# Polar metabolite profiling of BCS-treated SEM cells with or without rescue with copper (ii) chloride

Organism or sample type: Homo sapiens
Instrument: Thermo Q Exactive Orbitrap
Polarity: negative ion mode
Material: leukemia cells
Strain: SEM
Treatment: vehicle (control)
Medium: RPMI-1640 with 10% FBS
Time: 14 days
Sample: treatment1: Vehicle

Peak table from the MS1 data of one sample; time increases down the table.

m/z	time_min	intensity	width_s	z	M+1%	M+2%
322.981	7.35	1.1e5	52	-	-	-
256.046	7.35	1.1e5	4	-	-	-
275.021	7.35	1.0e5	9	-	-	-
264.077	7.37	1.3e5	9	-	-	-
166.054	7.38	1.2e6	50	-	-	-
208.993	7.38	8.4e5	18	-	-	-
151.061	7.38	6.3e5	13	-	-	-
93.035	7.38	2.6e5	55	-	-	-
163.062	7.38	2.2e5	34	-	-	-
285.974	7.38	1.4e5	17	-	-	-
249.150	7.38	1.4e5	18	-	-	-
261.150	7.38	1.2e5	40	-	-	-
334.990	7.38	1.1e5	7	-	-	-
626.955	7.40	1.6e5	44	-	-	-
123.015	7.40	1.4e6	58	-	-	-
81.046	7.40	2.5e5	52	-	-	-
375.075	7.40	2.2e5	11	-	-	-
74.991	7.40	1.5e5	48	-	-	-
136.040	7.40	1.5e5	36	-	-	-
262.065	7.40	1.5e5	13	-	-	-
245.078	7.40	1.3e5	7	-	-	-
146.025	7.40	1.3e5	7	-	-	-
261.995	7.40	1.2e5	4	-	-	-
232.051	7.43	1.8e6	12	-	-	-
128.007	7.43	8.3e5	6	-	-	-
142.999	7.43	3.8e5	16	-	-	-
107.023	7.43	3.7e5	12	-	-	-
304.981	7.43	3.6e5	15	-	-	-
214.036	7.43	3.6e5	18	-	-	-
131.015	7.43	2.4e5	12	-	-	-
297.010	7.43	1.7e5	12	-	-	-
223.009	7.43	1.4e5	15	-	-	-
226.036	7.43	1.4e5	4	-	-	-
112.986	7.43	1.3e5	15	-	-	-
241.217	7.43	1.1e5	43	-	-	-
199.098	7.43	1.1e5	7	-	-	-
171.997	7.45	8.8e5	19	-	-	-
80.965	7.45	7.9e5	55	-	-	-
286.970	7.45	4.0e5	22	1	13	-
149.046	7.45	3.4e5	21	-	-	-
169.000	7.45	2.3e5	46	-	-	-
104.990	7.45	2.0e5	12	-	-	-
205.160	7.45	1.9e5	36	-	-	-
139.010	7.45	1.6e5	21	-	-	-
221.030	7.45	1.1e5	15	-	-	-
227.020	7.47	4.5e5	15	1	5	-
395.182	7.47	1.0e5	13	-	-	-
566.967	7.48	2.9e5	15	1	26	-
233.053	7.48	1.8e5	10	-	-	-
105.015	7.48	1.6e5	7	-	-	-
169.098	7.48	1.6e5	46	-	-	-
232.063	7.48	1.1e5	16	-	-	-
394.752	7.50	1.2e5	10	-	-	-
272.041	7.50	4.1e5	13	-	-	-
172.998	7.50	1.8e5	16	-	-	-
352.971	7.50	1.5e5	28	-	-	-
351.074	7.50	1.1e5	12	-	-	-
108.004	7.50	1.0e5	7	-	-	-
157.087	7.53	2.6e5	56	-	-	-
301.069	7.53	1.7e5	19	-	-	-
121.041	7.53	1.2e5	7	-	-	-
168.984	7.53	1.0e5	15	-	-	-
345.083	7.55	3.9e5	16	1	14	-
143.108	7.55	1.2e6	86	-	-	-
219.051	7.55	5.9e5	40	-	-	-
145.051	7.55	1.9e5	42	-	-	-
278.069	7.55	1.4e5	6	-	-	-
394.931	7.55	1.4e5	22	-	-	-
122.007	7.55	1.3e5	16	-	-	-
193.008	7.55	1.2e5	33	-	-	-
202.049	7.55	1.1e5	10	-	-	-
189.091	7.58	3.0e5	13	-	-	-
96.977	7.58	2.6e5	51	-	-	-
151.051	7.58	2.2e5	19	-	-	-
158.127	7.58	1.3e5	45	-	-	-
304.049	7.58	1.3e5	10	-	-	-
416.947	7.60	4.2e5	45	-	-	-
187.073	7.60	3.2e5	10	-	-	-
142.015	7.60	3.0e5	27	-	-	-
212.076	7.60	2.8e5	15	-	-	-
355.068	7.60	2.1e5	12	1	15	-
116.928	7.60	1.9e5	45	-	-	-
100.986	7.60	1.5e5	46	-	-	-
143.035	7.60	1.2e5	27	-	-	-
251.041	7.60	1.2e5	16	-	-	-
235.046	7.63	5.5e5	19	1	13	-
95.980	7.63	4.4e5	53	-	-	-
313.021	7.63	2.4e5	10	-	-	-
139.051	7.63	2.3e5	13	-	-	-
163.113	7.63	1.9e5	52	-	-	-
183.013	7.63	1.8e5	53	-	-	-
194.906	7.63	1.4e5	24	-	-	-
238.979	7.63	1.4e5	24	-	-	-
173.046	7.63	1.1e5	9	-	-	-
201.113	7.63	1.0e5	28	-	-	-
162.041	7.65	5.6e5	22	-	-	-
87.045	7.65	4.9e5	58	-	-	-
356.999	7.65	2.5e5	34	-	-	-
141.019	7.65	2.0e5	24	-	-	-
193.072	7.65	1.6e5	13	-	-	-
